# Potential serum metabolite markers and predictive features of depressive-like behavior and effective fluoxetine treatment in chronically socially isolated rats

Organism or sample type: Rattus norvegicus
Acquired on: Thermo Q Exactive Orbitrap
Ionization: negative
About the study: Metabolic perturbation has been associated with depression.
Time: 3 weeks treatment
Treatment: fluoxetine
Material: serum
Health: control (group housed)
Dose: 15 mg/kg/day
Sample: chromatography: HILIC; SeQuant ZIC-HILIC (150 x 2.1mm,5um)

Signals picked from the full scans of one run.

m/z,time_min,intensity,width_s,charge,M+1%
149.047,13.99,1.9e5,50,-,-
559.204,13.99,1.7e5,13,-,-
346.127,13.99,1.3e5,13,1,8
292.072,13.99,6.8e4,17,-,-
627.192,13.99,5.7e4,13,-,-
438.076,13.99,4.2e4,23,-,-
319.091,13.99,3.5e4,17,-,-
168.044,13.99,2.9e4,13,-,-
163.909,13.99,2.8e4,17,-,-
75.527,13.99,2.2e4,13,-,-
695.179,13.99,2.1e4,13,-,-
159.870,13.99,2.1e4,37,-,-
204.049,13.99,2.0e4,30,-,-
414.115,13.99,1.7e4,17,-,-
152.997,13.99,1.7e4,17,-,-
261.059,13.99,1.5e4,37,-,-
448.031,13.99,1.4e4,13,-,-
360.060,13.99,1.4e4,17,-,-
165.907,13.99,1.4e4,20,-,-
402.026,13.99,1.3e4,13,-,-
199.023,13.99,1.1e4,40,-,-
259.105,13.99,1.0e4,13,-,-
160.023,13.99,9.7e3,130,-,-
425.964,13.99,7.8e3,13,-,-
61.988,14.04,3.4e5,13,-,-
155.875,14.04,1.5e5,53,-,-
157.873,14.04,8.2e4,57,-,-
224.068,14.04,2.2e4,17,-,-
155.047,14.04,2.0e4,83,-,-
482.102,14.04,1.5e4,20,-,-
180.925,14.04,1.0e4,23,-,-
101.025,14.10,2.9e5,40,-,-
118.052,14.10,1.8e5,96,-,-
581.267,14.10,3.0e4,10,-,-
232.094,14.10,2.9e4,10,-,-
185.013,14.10,2.4e4,110,-,-
661.306,14.10,2.1e4,17,2,64
238.950,14.10,1.6e4,47,-,-
197.056,14.10,1.0e4,40,-,-
89.047,14.15,6.8e4,33,-,-
89.034,14.15,4.5e4,26,-,-
250.018,14.15,8.2e3,40,-,-
89.022,14.21,2.7e5,40,-,-
128.934,14.21,2.4e5,43,-,-
89.016,14.21,4.8e4,53,-,-
195.993,14.21,4.1e4,33,-,-
262.989,14.21,2.1e4,30,-,-
152.003,14.21,1.9e4,37,-,-
148.981,14.21,1.7e4,106,-,-
94.926,14.21,1.7e4,106,-,-
118.006,14.21,9.5e3,152,-,-
428.961,14.21,9.2e3,27,-,-
174.003,14.26,3.3e5,76,-,-
118.905,14.26,1.4e5,133,-,-
237.055,14.26,8.6e4,13,-,-
124.009,14.26,5.6e4,40,-,-
711.830,14.26,3.8e4,23,2,62
217.974,14.26,1.4e4,13,-,-
208.935,14.26,1.3e4,30,-,-
177.013,14.26,1.1e4,99,-,-
229.156,14.26,9.7e3,13,-,-
405.000,14.26,9.3e3,20,-,-
337.013,14.26,9.2e3,23,-,-
173.119,14.26,8.7e3,33,-,-
157.038,14.26,8.0e3,70,-,-
92.929,14.32,2.3e4,106,-,-
150.057,14.32,1.0e4,27,-,-
235.926,14.37,2.1e5,13,-,-
192.930,14.37,7.6e4,125,-,-
352.854,14.37,6.2e4,20,-,-
469.781,14.37,6.1e4,30,-,-
194.925,14.37,3.7e4,206,-,-
191.011,14.37,9.0e3,20,-,-
227.115,14.43,6.5e5,13,1,9
61.988,14.48,5.9e5,33,-,-
126.937,14.48,4.4e5,27,-,-
86.000,14.48,2.1e5,37,-,-
83.026,14.48,8.4e4,142,-,-
89.003,14.48,6.2e4,37,-,-
89.048,14.48,5.8e4,23,-,-
89.035,14.48,5.7e4,20,-,-
89.015,14.48,3.8e4,43,-,-
132.869,14.54,5.4e5,47,-,-
134.866,14.54,3.7e5,140,-,-
129.057,14.54,3.1e5,66,-,-
128.934,14.54,2.7e5,10,-,-
91.029,14.54,2.2e5,13,-,-
118.905,14.54,1.9e5,23,-,-
136.864,14.54,1.6e5,179,-,-
215.033,14.54,6.9e4,116,-,-
242.052,14.54,5.2e4,116,-,-
243.171,14.54,4.0e4,17,-,-
135.972,14.54,2.6e4,145,-,-
306.999,14.54,1.4e4,40,-,-
101.982,14.54,1.2e4,102,-,-
178.045,14.54,8.9e3,76,-,-
139.016,14.54,8.1e3,87,-,-
256.937,14.54,8.1e3,66,-,-
121.072,14.54,7.7e3,126,-,-
116.908,14.59,1.9e5,27,-,-
217.030,14.59,2.1e4,76,-,-
340.960,14.59,9.3e3,116,-,-
124.016,14.59,8.7e3,112,-,-
159.104,14.59,8.7e3,186,-,-
221.974,14.65,5.9e4,20,2,17
268.104,14.65,5.2e4,17,-,-
199.979,14.65,2.4e4,20,-,-
394.890,14.65,7.8e3,37,-,-
224.078,14.71,1.2e5,17,-,-
214.049,14.71,7.3e4,13,-,-
216.046,14.71,2.4e4,13,-,-
362.941,14.76,1.2e4,63,-,-
258.146,14.82,3.2e4,17,-,-
253.119,14.82,1.6e4,37,-,-
294.953,14.82,1.5e4,79,-,-
204.006,14.82,8.8e3,76,-,-
406.967,14.82,8.5e3,70,-,-
226.966,14.87,5.7e4,73,1,9
89.048,14.87,3.8e4,13,-,-
129.006,14.87,1.4e4,76,-,-
201.136,14.93,4.5e5,13,1,8
130.985,14.93,2.0e5,56,1,12
102.990,14.93,4.0e4,66,-,-
129.021,14.93,3.0e4,23,-,-
112.017,14.93,2.1e4,294,-,-
211.914,14.93,2.1e4,102,-,-
269.123,14.93,1.6e4,30,-,-
230.997,14.93,1.4e4,23,-,-
171.104,14.93,1.1e4,76,-,-
205.003,14.93,1.1e4,40,-,-
101.025,14.98,2.5e5,23,-,-
159.980,14.98,1.8e5,63,-,-
157.000,14.98,4.8e4,73,1,18
270.992,14.98,3.1e4,73,-,-
272.959,14.98,2.6e4,40,-,-
121.945,14.98,2.2e4,99,-,-
114.990,14.98,2.2e4,40,-,-
148.951,14.98,2.0e4,76,-,-
338.979,14.98,1.6e4,53,-,-
260.125,14.98,1.2e4,13,-,-
150.948,14.98,1.1e4,79,-,-
354.891,14.98,8.1e3,40,-,-
61.988,15.04,6.4e5,50,-,-
160.843,15.04,2.2e5,26,-,-
116.908,15.04,1.9e5,20,-,-
118.905,15.04,1.8e5,66,-,-
112.939,15.04,1.4e5,16,-,-
164.837,15.04,7.3e4,26,-,-
203.006,15.04,7.2e4,73,-,-
336.859,15.04,3.4e4,69,-,-
162.895,15.04,2.9e4,142,-,-
304.909,15.04,2.5e4,59,-,-
379.997,15.04,1.8e4,16,-,-
169.906,15.04,1.6e4,16,-,-
197.023,15.04,1.2e4,50,-,-
126.906,15.04,1.2e4,106,-,-
208.962,15.04,1.2e4,73,-,-
342.957,15.04,1.1e4,66,-,-
132.869,15.09,4.2e5,26,-,-
162.840,15.09,2.4e5,23,-,-
126.882,15.09,6.7e4,30,-,-
178.921,15.09,6.2e4,33,-,-
187.862,15.09,5.7e4,20,-,-
170.872,15.09,5.3e4,30,-,-
128.879,15.09,4.3e4,26,-,-
189.859,15.09,3.6e4,20,-,-
172.869,15.09,3.2e4,30,-,-
352.854,15.09,3.0e4,16,-,-
170.834,15.09,2.9e4,33,-,-
245.126,15.09,2.5e4,10,-,-
159.880,15.09,2.1e4,20,-,-
197.891,15.09,1.9e4,26,-,-
172.831,15.09,1.8e4,23,-,-
183.849,15.09,1.7e4,16,-,-
216.895,15.09,1.7e4,30,-,-
207.932,15.09,1.7e4,13,-,-
90.934,15.09,1.5e4,76,-,-
175.970,15.09,1.4e4,59,-,-
94.982,15.09,1.0e4,116,-,-
132.076,15.09,9.9e3,129,-,-
299.919,15.09,8.4e3,36,-,-
185.846,15.09,8.4e3,26,-,-
91.029,15.15,2.1e5,13,-,-
274.141,15.15,9.7e4,16,-,-
195.089,15.15,5.4e4,16,-,-
160.984,15.15,2.8e4,43,-,-
135.946,15.15,2.3e4,23,-,-
270.011,15.15,2.0e4,20,-,-
334.880,15.15,8.9e3,56,-,-
218.983,15.15,8.5e3,106,-,-
302.930,15.15,8.4e3,49,-,-
119.948,15.20,6.7e4,99,-,-
270.980,15.20,1.1e4,33,-,-
118.061,15.20,8.7e3,89,-,-
217.120,15.26,1.4e5,13,-,-
223.109,15.26,6.2e4,20,1,20
89.048,15.26,5.3e4,26,-,-
315.167,15.26,3.3e4,16,-,-
172.995,15.26,3.1e4,69,-,-
286.104,15.26,2.2e4,16,-,-
213.911,15.26,1.6e4,99,-,-
89.007,15.26,1.4e4,53,-,-
164.892,15.26,1.2e4,135,-,-
172.099,15.26,9.6e3,63,-,-
239.017,15.31,4.5e5,13,1,4
243.024,15.31,1.9e5,16,-,-
247.031,15.31,1.6e5,13,-,-
283.105,15.31,1.1e5,16,-,-
221.061,15.31,5.8e4,13,-,-
214.132,15.31,5.3e4,13,-,-
126.021,15.31,5.0e4,26,-,-
260.998,15.31,5.0e4,16,-,-
113.001,15.31,4.7e4,102,-,-
89.015,15.31,4.4e4,26,-,-
171.987,15.31,1.2e4,39,-,-
123.029,15.31,8.1e3,102,-,-
254.112,15.37,3.3e4,13,-,-
102.021,15.37,1.8e4,159,-,-
269.013,15.37,1.7e4,20,-,-
69.009,15.37,1.5e4,142,-,-
338.941,15.37,1.3e4,13,-,-
94.040,15.37,1.1e4,199,-,-
187.121,15.42,1.1e5,13,-,-
131.084,15.42,1.6e4,13,-,-
192.933,15.42,8.8e3,92,-,-
89.047,15.48,6.3e4,43,-,-
242.115,15.48,1.9e4,13,-,-
166.063,15.48,1.8e4,23,-,-
315.018,15.48,1.4e4,79,-,-
122.074,15.48,1.3e4,20,-,-
324.924,15.48,9.9e3,106,-,-
199.023,15.48,8.1e3,20,-,-
86.000,15.53,1.8e5,49,-,-
286.188,15.53,8.0e4,13,-,-
257.126,15.53,7.8e4,16,-,-
213.100,15.53,5.0e4,13,-,-
197.964,15.53,3.7e4,99,-,-
180.918,15.53,2.3e4,39,-,-
180.901,15.53,2.3e4,102,-,-
258.182,15.53,1.3e4,16,-,-
191.929,15.53,1.3e4,99,-,-
136.911,15.53,1.0e4,79,-,-
157.038,15.53,8.0e3,26,-,-
146.967,15.59,4.0e5,99,-,-
188.950,15.59,4.4e4,106,-,-
256.937,15.59,9.4e3,23,-,-
386.841,15.59,8.6e3,43,-,-
174.003,15.64,2.7e5,33,1,5
89.048,15.64,5.7e4,13,-,-
244.130,15.64,5.2e4,20,-,-
89.043,15.64,1.7e4,23,-,-
326.903,15.64,1.3e4,93,-,-
207.919,15.64,1.3e4,62,-,-
170.945,15.64,1.1e4,99,-,-
182.897,15.64,8.3e3,62,-,-
180.925,15.64,8.0e3,16,-,-
78.919,15.64,7.8e3,142,-,-
132.869,15.69,4.8e5,39,-,-
302.147,15.69,2.4e5,13,1,15
138.861,15.69,2.7e4,26,-,-
284.162,15.69,1.9e4,30,-,-
98.908,15.69,1.1e4,30,-,-
234.955,15.69,1.0e4,106,-,-
262.989,15.69,9.3e3,56,-,-
384.935,15.69,7.7e3,46,-,-
172.110,15.75,1.3e5,16,-,-
145.099,15.75,1.1e5,13,-,-
255.108,15.75,2.4e4,16,-,-
129.057,15.80,3.2e5,39,-,-
170.834,15.80,7.1e4,16,-,-
141.869,15.80,4.5e4,13,-,-
172.831,15.80,3.9e4,16,-,-
214.898,15.80,2.3e4,30,-,-
216.894,15.80,2.0e4,26,-,-
183.849,15.80,1.9e4,13,-,-
178.978,15.80,1.3e4,59,-,-
160.843,15.86,6.3e5,16,1,2
126.937,15.86,4.9e5,29,-,-
231.932,15.86,2.8e5,39,-,-
164.837,15.86,1.8e5,13,-,-
187.862,15.86,1.7e5,13,-,-
201.125,15.86,1.2e5,16,-,-
189.859,15.86,1.0e5,13,-,-
98.957,15.86,8.9e4,16,-,-
159.880,15.86,6.1e4,13,-,-
164.948,15.86,5.6e4,13,-,-
187.943,15.86,4.6e4,23,-,-
216.910,15.86,4.3e4,13,-,-
168.837,15.86,4.0e4,16,-,-
129.021,15.86,3.3e4,112,-,-
161.877,15.86,3.3e4,16,-,-
158.848,15.86,3.1e4,16,-,-
196.886,15.86,2.7e4,16,-,-
297.120,15.86,2.6e4,16,-,-
352.854,15.86,2.5e4,13,-,-
186.930,15.86,2.3e4,16,-,-
143.866,15.86,2.2e4,13,-,-
166.834,15.86,2.2e4,10,-,-
98.965,15.86,1.8e4,13,-,-
97.960,15.86,1.8e4,16,-,-
208.974,15.86,1.8e4,16,-,-
154.920,15.86,1.6e4,13,-,-
229.937,15.86,1.6e4,16,-,-
214.881,15.86,1.6e4,13,-,-
174.830,15.86,1.4e4,20,-,-
240.911,15.86,1.3e4,36,-,-
181.939,15.86,1.2e4,13,-,-
254.917,15.86,1.2e4,13,-,-
186.934,15.86,1.1e4,33,-,-
122.900,15.86,8.4e3,112,-,-
187.121,15.91,4.5e5,23,1,8
274.141,15.91,4.2e5,13,1,10
75.009,15.91,3.9e5,33,-,-
203.105,15.91,1.1e5,13,-,-
202.120,15.91,4.4e4,13,-,-
296.123,15.91,4.1e4,13,-,-
89.016,15.91,3.5e4,36,-,-
232.932,15.91,2.4e4,20,-,-
152.896,15.91,1.5e4,16,-,-
233.930,15.91,1.0e4,39,-,-
163.041,15.91,8.5e3,79,-,-
118.905,16.02,1.8e5,33,-,-
135.031,16.08,2.8e5,36,-,-
274.011,16.08,6.8e4,23,-,-
222.038,16.08,4.1e4,13,-,-
114.991,16.08,2.2e4,597,-,-
127.941,16.08,1.4e4,112,-,-
80.917,16.08,1.2e4,235,-,-
165.057,16.08,1.1e4,23,-,-
134.037,16.08,9.9e3,20,-,-
331.114,16.13,6.3e5,16,1,12
318.143,16.13,4.9e5,13,-,-
162.071,16.13,4.3e5,16,-,-
222.050,16.13,4.1e5,16,1,8
133.015,16.13,3.0e5,16,-,-
147.031,16.13,2.9e5,16,1,6
253.987,16.13,2.7e5,16,1,8
118.042,16.13,2.0e5,13,-,-
217.058,16.13,2.0e5,16,-,-
162.077,16.13,1.9e5,16,-,-
136.053,16.13,1.9e5,16,-,-
340.125,16.13,1.9e5,16,-,-
93.047,16.13,1.6e5,16,-,-
108.058,16.13,9.2e4,13,-,-
363.051,16.13,8.6e4,16,-,-
268.055,16.13,7.4e4,16,-,-
231.061,16.13,7.2e4,20,-,-
294.990,16.13,6.2e4,16,-,-
282.005,16.13,5.3e4,16,-,-
190.040,16.13,5.2e4,16,-,-
508.165,16.13,5.0e4,13,-,-
399.101,16.13,5.0e4,16,-,-
100.058,16.13,4.9e4,13,-,-
284.003,16.13,4.0e4,16,-,-
109.042,16.13,3.8e4,20,-,-
209.998,16.13,3.6e4,16,-,-
165.079,16.13,3.5e4,13,-,-
262.998,16.13,3.4e4,16,-,-
244.094,16.13,3.3e4,13,-,-
192.037,16.13,2.3e4,16,-,-
176.045,16.13,2.2e4,20,-,-
372.062,16.13,1.9e4,13,-,-
103.005,16.13,1.8e4,16,-,-
268.042,16.13,1.7e4,16,-,-
175.026,16.13,1.7e4,33,-,-
205.036,16.13,1.6e4,26,-,-
408.112,16.13,1.6e4,13,-,-
127.053,16.13,1.4e4,23,-,-
385.033,16.13,1.3e4,16,-,-
128.054,16.13,1.1e4,86,-,-
221.155,16.13,9.5e3,69,-,-
154.113,16.19,6.1e4,20,-,-
89.002,16.19,4.4e4,23,-,-
216.136,16.19,4.2e4,16,-,-
379.050,16.19,3.9e4,20,-,-
138.040,16.19,2.3e4,13,-,-
315.966,16.19,2.0e4,16,-,-
284.019,16.19,1.3e4,16,-,-
88.989,16.19,1.1e4,39,-,-
72.009,16.19,9.3e3,36,-,-
212.021,16.24,6.0e4,23,-,-
389.072,16.24,2.2e4,16,-,-
114.935,16.24,1.5e4,23,-,-
129.937,16.24,1.5e4,23,-,-
129.032,16.24,1.2e4,149,-,-
334.125,16.24,1.1e4,20,-,-
96.961,16.30,4.1e5,26,-,-
86.000,16.30,1.5e5,69,-,-
239.040,16.30,1.2e5,26,-,-
260.125,16.30,5.6e4,13,-,-
290.037,16.30,2.2e4,26,-,-
243.958,16.30,2.2e4,23,-,-
214.018,16.30,1.8e4,20,-,-
61.988,16.35,4.3e5,20,-,-
235.926,16.35,3.6e5,13,-,-
132.869,16.35,1.3e5,10,-,-
174.003,16.35,1.2e5,13,-,-
71.014,16.35,9.2e4,66,-,-
134.866,16.35,7.2e4,20,-,-
266.076,16.35,6.3e4,16,-,-
